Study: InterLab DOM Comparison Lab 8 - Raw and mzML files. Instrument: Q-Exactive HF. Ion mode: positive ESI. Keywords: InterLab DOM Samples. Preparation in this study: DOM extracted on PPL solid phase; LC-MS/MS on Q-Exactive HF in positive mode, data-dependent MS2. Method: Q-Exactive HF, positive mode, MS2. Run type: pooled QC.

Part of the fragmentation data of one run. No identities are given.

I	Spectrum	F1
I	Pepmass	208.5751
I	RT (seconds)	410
        Mass    intensity
-------------------------
     57.0707           71
    137.0145           15
    146.0197            9
    147.0358            2
    156.0407            9
    160.0308            4
    165.0459          100
    174.0511           60
    177.0557            2
    183.0568            3
    188.0618           43
    195.9748            3
    197.0672           11
END

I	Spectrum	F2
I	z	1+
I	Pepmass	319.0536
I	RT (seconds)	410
        Mass    intensity
-------------------------
    213.9843            8
    231.9952          100
    237.0009            6
    250.0058           80
    255.0112           63
    268.0169            3
    273.0216           23
    278.0271           29
    296.0374            4
    301.6885            2
    301.7050            2
    319.0533            2
END

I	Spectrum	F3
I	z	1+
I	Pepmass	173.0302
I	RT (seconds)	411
        Mass    intensity
-------------------------
     89.9405            2
     99.0038            5
    107.9509            4
    122.0195           36
    125.9613            6
    126.9617            3
    130.9665            8
    131.9302            3
    131.9670            2
    131.9699            3
    132.0038           17
    145.0354            9
    146.9616            2
    148.9771           20
    149.9407            7
    149.9787           13
    150.0143          100
    173.0303           33
END

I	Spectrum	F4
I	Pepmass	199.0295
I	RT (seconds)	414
        Mass    intensity
-------------------------
     74.0971            9
     95.0498            4
     97.0081            9
    100.0762            4
    106.9923           41
    115.9644            8
    116.9623            7
    125.0027          100
    126.9557            5
    130.0081           12
    133.9750            4
    134.9727           10
    141.0005           19
    144.9660            4
    148.0185           21
    158.0029           78
    176.0134           57
    199.0296           10
END

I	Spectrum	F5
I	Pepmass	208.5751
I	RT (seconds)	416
        Mass    intensity
-------------------------
     57.0706           91
    137.0145           21
    146.0198           12
    156.0403           14
    160.0307            3
    164.9624            3
    165.0458          100
    169.0359            2
    174.0511           66
    177.0554            2
    188.0618           56
    195.9748            3
    197.0670           11
END

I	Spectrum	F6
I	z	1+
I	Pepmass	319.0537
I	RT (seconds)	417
        Mass    intensity
-------------------------
    213.9843            7
    220.2362            6
    220.2501            8
    231.9951          100
    237.0007            5
    250.0057           74
    255.0111           55
    273.0217           25
    278.0271           24
    296.0372            5
    301.6942            2
END

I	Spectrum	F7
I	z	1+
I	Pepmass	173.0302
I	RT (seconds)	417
        Mass    intensity
-------------------------
     89.9403            2
     99.0036            5
    107.9508            4
    122.0195           35
    125.9612            6
    126.9617            3
    130.9666            7
    131.9667            3
    131.9700            2
    132.0037           17
    145.0353            9
    148.9770           18
    149.9403            7
    149.9805           11
    150.0142          100
    173.0302           33
END

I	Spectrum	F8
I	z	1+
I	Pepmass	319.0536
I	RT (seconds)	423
        Mass    intensity
-------------------------
    123.9465            2
    213.9852            7
    217.1737           13
    217.1871           12
    231.9952          100
    237.0014            5
    250.0058           67
    255.0112           58
    268.0170            3
    273.0218           25
    278.0273           24
    296.0378            6
    301.6956            4
END

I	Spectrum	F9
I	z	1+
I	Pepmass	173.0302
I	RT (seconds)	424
        Mass    intensity
-------------------------
     89.9404            3
     99.0037            6
    107.9509            4
    122.0195           39
    125.9612            6
    126.9616            3
    130.9666            8
    131.9300            2
    131.9659            3
    131.9702            2
    132.0037           19
    145.0353            9
    146.9614            2
    148.9771           18
    149.9404            7
    149.9779           11
    150.0142          100
    173.0303           37
END

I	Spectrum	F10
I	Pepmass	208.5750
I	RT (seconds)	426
        Mass    intensity
-------------------------
     57.0706           84
    128.0094            2
    137.0145           15
    146.0198            8
    147.0357            2
    156.0405           13
    160.0303            4
    165.0458          100
    174.0511           55
    188.0618           58
    195.9742            3
    197.0671           13
END

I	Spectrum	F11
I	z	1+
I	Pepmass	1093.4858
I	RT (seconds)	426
        Mass    intensity
-------------------------
     90.0038            5
    110.8955            5
    175.1477            8
    189.1636           10
    209.0927            7
    216.0996           23
    216.1128          100
    272.0605            6
    301.6880           19
    407.3302           14
    453.3365           10
    561.3580            9
    579.3677           19
    597.3769           24
    660.8914            7
   1090.8848            7
END

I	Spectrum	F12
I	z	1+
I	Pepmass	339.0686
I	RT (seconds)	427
        Mass    intensity
-------------------------
     55.9093            6
     84.9603          100
    102.9709           15
    164.0970            6
    192.1635            7
    218.8361           69
    233.1110           10
    274.9795           11
    288.0576           27
    293.6833            8
    298.0428           27
    301.6953           14
    306.0687            7
    311.0737           12
    316.0530           96
    327.2934            7
    334.0637           18
    339.0695           53
END

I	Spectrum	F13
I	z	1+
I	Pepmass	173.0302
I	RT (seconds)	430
        Mass    intensity
-------------------------
     89.9404            3
     99.0038            5
    107.9509            3
    122.0195           40
    125.9612            6
    126.9616            2
    130.9666            8
    131.9300            2
    131.9660            3
    132.0038           17
    145.0354            9
    148.9771           19
    149.9405            7
    149.9802           11
    150.0143          100
    173.0303           34
END

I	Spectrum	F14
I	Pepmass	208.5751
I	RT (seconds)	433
        Mass    intensity
-------------------------
     57.0706           84
    128.0092            2
    137.0144           17
    146.0197           11
    147.0356            3
    156.0404           14
    160.0303            4
    165.0458          100
    174.0511           68
    177.0554            2
    188.0618           58
    195.9747            3
    197.0671           12
END

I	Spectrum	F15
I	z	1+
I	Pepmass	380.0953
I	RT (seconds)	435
        Mass    intensity
-------------------------
     69.8831            4
     84.9602           19
    216.1108          100
    288.0571            8
    298.0424            7
    301.6817            8
    301.7012           10
    316.0525           42
    326.1606            5
    334.0628           11
    339.0682           24
    374.1669            6
END

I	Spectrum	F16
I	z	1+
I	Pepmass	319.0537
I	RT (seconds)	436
        Mass    intensity
-------------------------
    213.9850            8
    225.0912            5
    231.9952          100
    237.0015            5
    250.0058           80
    255.0112           66
    268.0164            3
    273.0217           28
    278.0274           30
    296.0385            5
    319.0535            4
END

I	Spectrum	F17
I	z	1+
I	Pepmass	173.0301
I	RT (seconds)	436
        Mass    intensity
-------------------------
     89.9404            3
     99.0039            5
    107.9508            4
    122.0195           38
    125.9611            7
    128.9508            2
    130.9665            6
    131.9668            3
    131.9701            2
    132.0038           18
    145.0354           10
    148.9771           18
    149.9406            7
    149.9780           12
    150.0143          100
    173.0303           37
END

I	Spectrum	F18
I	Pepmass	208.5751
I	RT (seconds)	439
        Mass    intensity
-------------------------
     57.0707           91
    128.0094            3
    137.0145           18
    146.0198           13
    147.0356            3
    156.0405           15
    160.0304            6
    165.0458          100
    174.0511           64
    177.0557            2
    188.0618           61
    195.9746            3
    197.0671           13
END

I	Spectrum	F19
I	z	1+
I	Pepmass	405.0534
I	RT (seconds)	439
        Mass    intensity
-------------------------
     73.9060            2
     90.0676            2
    113.9158            2
    215.9205           37
    215.9337            9
    238.8970            2
    301.6851            7
    315.7186            2
    328.0139           23
    328.2588            2
    329.7486            2
    338.3061            3
    341.2794            3
    374.1775            3
    405.0532          100
END

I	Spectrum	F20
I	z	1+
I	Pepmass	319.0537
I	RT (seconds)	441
        Mass    intensity
-------------------------
    213.9844            7
    231.9951          100
    236.9997            7
    250.0057           78
    255.0111           63
    273.0217           25
    278.0270           27
    296.0375            6
    319.0536            3
END

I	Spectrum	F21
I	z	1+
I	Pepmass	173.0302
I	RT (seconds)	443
        Mass    intensity
-------------------------
     89.9404            2
     99.0038            5
    107.9509            3
    122.0195           36
    125.9612            4
    126.9619            2
    130.9665            6
    131.9662            4
    132.0037           19
    145.0354           10
    146.9614            2
    148.9771           15
    149.9404            5
    149.9798            9
    150.0143          100
    173.0303           38
END

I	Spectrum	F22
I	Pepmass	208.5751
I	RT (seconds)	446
        Mass    intensity
-------------------------
     57.0707           87
    137.0145           17
    146.0197            8
    147.0356            3
    156.0405           11
    160.0305            4
    165.0458          100
    174.0511           57
    188.0617           60
    195.9750            3
    197.0670           15
END

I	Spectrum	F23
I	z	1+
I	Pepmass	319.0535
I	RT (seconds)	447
        Mass    intensity
-------------------------
    213.9845            8
    219.7851           14
    231.9951          100
    237.0008            4
    250.0057           76
    255.0112           65
    268.0161            2
    273.0217           25
    278.0270           26
    296.0385            5
    301.6896            2
    319.0536            3
END

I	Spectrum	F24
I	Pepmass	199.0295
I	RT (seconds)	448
        Mass    intensity
-------------------------
     74.0971           10
     95.0496            4
     97.0082            9
    100.0760            3
    106.9924           43
    115.9643            8
    116.9622            6
    116.9675            3
    125.0028          100
    130.0081           18
    133.9748            4
    134.9726            9
    141.0005           17
    148.0186           27
    156.9908            4
    158.0029           80
    176.0135           58
    199.0297           11
END

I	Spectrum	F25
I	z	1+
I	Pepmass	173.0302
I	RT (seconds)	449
        Mass    intensity
-------------------------
     89.9405            3
     99.0037            5
    107.9509            4
    122.0195           40
    125.9612            7
    126.9618            3
    128.9509            2
    130.9666            7
    131.9299            2
    131.9668            2
    131.9700            3
    132.0038           20
    145.0353           11
    148.9771           16
    149.9404            6
    149.9780           10
    150.0142          100
    173.0303           38
END

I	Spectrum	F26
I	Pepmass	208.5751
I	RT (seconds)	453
        Mass    intensity
-------------------------
     57.0707           89
    137.0146           14
    146.0198           10
    147.0355            2
    156.0405           14
    160.0307            5
    165.0458          100
    174.0511           61
    177.0558            2
    188.0618           65
    195.9746            2
    197.0669           13
END

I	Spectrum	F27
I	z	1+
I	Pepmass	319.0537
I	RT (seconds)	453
        Mass    intensity
-------------------------
    202.9765            2
    213.9844            6
    225.0904            3
    231.9951          100
    237.0014            5
    250.0057           80
    255.0111           57
    273.0215           27
    278.0268           28
    296.0379            6
END

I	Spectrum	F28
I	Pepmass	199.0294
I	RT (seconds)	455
        Mass    intensity
-------------------------
     74.0972            9
     95.0498            4
     97.0083            9
    106.9924           41
    115.9645            7
    116.9623            7
    116.9678            3
    125.0028          100
    126.9557            4
    130.0080           14
    133.9750            4
    134.9727            8
    141.0006           17
    148.0186           24
    158.0030           86
    171.0347            3
    176.0135           59
    199.0297           12
END

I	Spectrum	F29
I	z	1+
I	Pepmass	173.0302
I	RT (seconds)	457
        Mass    intensity
-------------------------
     89.9404            2
     99.0037            5
    107.9507            3
    122.0195           39
    125.9612            5
    130.9666            7
    131.9299            2
    131.9668            3
    131.9702            2
    132.0037           20
    145.0354           11
    146.9612            3
    148.9771           14
    149.9405            5
    149.9787           11
    150.0143          100
    173.0302           40
END

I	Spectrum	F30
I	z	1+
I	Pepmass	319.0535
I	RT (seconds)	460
        Mass    intensity
-------------------------
     65.0070            2
    123.9780            2
    213.9845           11
    225.0923            2
    231.9951          100
    237.0010            6
    240.2320            2
    250.0056           74
    255.0111           63
    268.0154            2
    273.0215           25
    274.9842            2
    278.0272           25
    296.0374            7
    319.0550            2
END
